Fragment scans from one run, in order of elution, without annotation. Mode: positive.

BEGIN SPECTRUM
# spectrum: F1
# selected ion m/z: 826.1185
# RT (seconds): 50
|m/e|RA|
|:-:|:-:|
|188.070|326|
|189.075|45|
|205.096|72|
|622.029|999|
|623.036|176|
END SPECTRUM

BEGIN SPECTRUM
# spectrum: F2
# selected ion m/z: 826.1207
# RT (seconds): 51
|m/e|RA|
|:-:|:-:|
|188.070|252|
|189.073|41|
|205.096|83|
|622.030|999|
|623.030|139|
END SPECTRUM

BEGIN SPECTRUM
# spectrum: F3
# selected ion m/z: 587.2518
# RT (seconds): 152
|m/e|RA|
|:-:|:-:|
|152.068|119|
|155.083|113|
|181.107|115|
|199.110|155|
|201.126|198|
|230.114|149|
|231.088|147|
|301.073|999|
|302.074|128|
|319.239|118|
END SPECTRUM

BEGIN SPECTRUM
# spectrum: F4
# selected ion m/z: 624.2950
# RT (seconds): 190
|m/e|RA|
|:-:|:-:|
|477.990|54|
|540.005|129|
|558.015|48|
|622.028|999|
END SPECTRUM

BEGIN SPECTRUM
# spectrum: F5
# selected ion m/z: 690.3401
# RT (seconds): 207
|m/e|RA|
|:-:|:-:|
|159.077|110|
|173.129|109|
|183.147|135|
|186.117|101|
|213.123|999|
|214.128|146|
|215.134|114|
|217.091|97|
|311.111|160|
|329.114|265|
END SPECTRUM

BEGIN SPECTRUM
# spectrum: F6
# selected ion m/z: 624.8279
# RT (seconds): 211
|m/e|RA|
|:-:|:-:|
|477.988|48|
|540.005|112|
|558.016|41|
|622.028|999|
|623.032|210|
END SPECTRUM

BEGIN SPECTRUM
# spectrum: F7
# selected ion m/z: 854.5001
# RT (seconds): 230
|m/e|RA|
|:-:|:-:|
|84.041|129|
|211.147|130|
|227.103|204|
|228.100|124|
|270.181|472|
|271.188|120|
|333.061|190|
|340.192|278|
|472.241|999|
|473.243|225|
END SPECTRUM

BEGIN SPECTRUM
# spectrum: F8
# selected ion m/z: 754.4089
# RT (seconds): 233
|m/e|RA|
|:-:|:-:|
|215.096|58|
|217.135|72|
|261.090|47|
|346.179|63|
|376.147|50|
|414.193|48|
|481.526|48|
|527.274|61|
|622.025|141|
|754.408|999|
END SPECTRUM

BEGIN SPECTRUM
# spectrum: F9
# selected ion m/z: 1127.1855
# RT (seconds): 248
|m/e|RA|
|:-:|:-:|
|159.090|197|
|201.086|156|
|229.153|999|
|272.122|285|
|274.110|208|
|316.187|153|
|387.145|261|
|630.246|208|
|1124.569|166|
|1125.569|174|
END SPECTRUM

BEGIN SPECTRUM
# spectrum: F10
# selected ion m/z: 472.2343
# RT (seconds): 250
|m/e|RA|
|:-:|:-:|
|120.078|84|
|174.120|79|
|182.097|127|
|183.104|999|
|184.104|238|
|213.124|85|
|265.063|80|
|299.110|106|
|366.251|90|
|431.281|80|
END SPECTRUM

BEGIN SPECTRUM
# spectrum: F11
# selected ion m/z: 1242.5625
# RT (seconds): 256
|m/e|RA|
|:-:|:-:|
|229.154|999|
|230.152|90|
|274.104|91|
|387.149|231|
|392.218|236|
|630.249|146|
|631.254|145|
|793.319|91|
|1046.956|103|
|1128.984|72|
END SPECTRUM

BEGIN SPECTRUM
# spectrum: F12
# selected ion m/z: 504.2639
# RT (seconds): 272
|m/e|RA|
|:-:|:-:|
|173.136|63|
|217.162|66|
|245.157|70|
|335.238|222|
|353.248|296|
|354.248|90|
|371.258|999|
|372.261|145|
|373.261|84|
|424.307|70|
END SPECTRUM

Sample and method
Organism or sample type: Mus musculus
Instrument: impact
Extract: methanol-water (1:1)
Health: healthy
Method: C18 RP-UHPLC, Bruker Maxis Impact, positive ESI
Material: caecum tissue
Title: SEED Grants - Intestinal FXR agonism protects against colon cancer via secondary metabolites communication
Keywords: SEED Grants, Mouse, GNPS, Metabolomics
